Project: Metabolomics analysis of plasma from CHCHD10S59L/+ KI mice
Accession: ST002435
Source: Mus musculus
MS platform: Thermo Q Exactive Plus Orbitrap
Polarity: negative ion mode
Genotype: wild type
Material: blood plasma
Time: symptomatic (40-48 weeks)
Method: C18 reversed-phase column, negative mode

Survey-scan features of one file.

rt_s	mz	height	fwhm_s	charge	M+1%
683	423.134	2.9e5	3	1	33
683	491.122	2.2e5	3	-	-
683	351.135	2.2e5	3	-	-
683	565.126	2.0e5	2	-	-
683	399.203	5.5e5	4	1	23
684	259.192	8.6e5	3	1	20
684	352.222	2.0e5	5	-	-
684	359.208	2.3e5	5	-	-
684	169.123	3.0e5	3	-	-
684	118.926	3.0e5	2	-	-
684	263.129	1.9e5	3	-	-
685	323.223	4.3e5	4	1	21
685	344.245	7.8e5	3	1	21
685	497.233	4.0e5	3	1	34
685	271.192	3.0e5	4	1	17
685	239.165	4.6e5	4	1	20
685	283.192	2.2e5	18	-	-
686	340.213	2.3e5	5	-	-
686	393.229	2.3e5	8	-	-
686	292.154	2.1e5	3	-	-
686	287.223	2.1e5	8	-	-
686	634.301	3.9e5	4	-	-
686	237.150	2.1e5	4	-	-
686	800.284	2.1e5	4	-	-
687	299.187	9.8e5	4	1	16
687	309.171	5.8e5	4	1	25
687	732.297	4.7e5	6	-	-
687	230.986	2.6e5	7	-	-
687	331.213	2.4e5	5	-	-
687	586.294	2.2e5	4	-	-
687	255.033	1.9e5	2	-	-
687	211.134	8.6e5	4	1	14
687	730.281	4.3e5	7	1	33
688	267.161	5.9e5	10	1	18
688	341.245	1.1e6	4	1	20
688	354.228	3.1e5	5	-	-
689	259.134	1.9e5	2	-	-
689	241.145	2.4e5	6	-	-
690	401.117	3.9e5	3	-	-
690	327.113	3.7e5	3	1	24
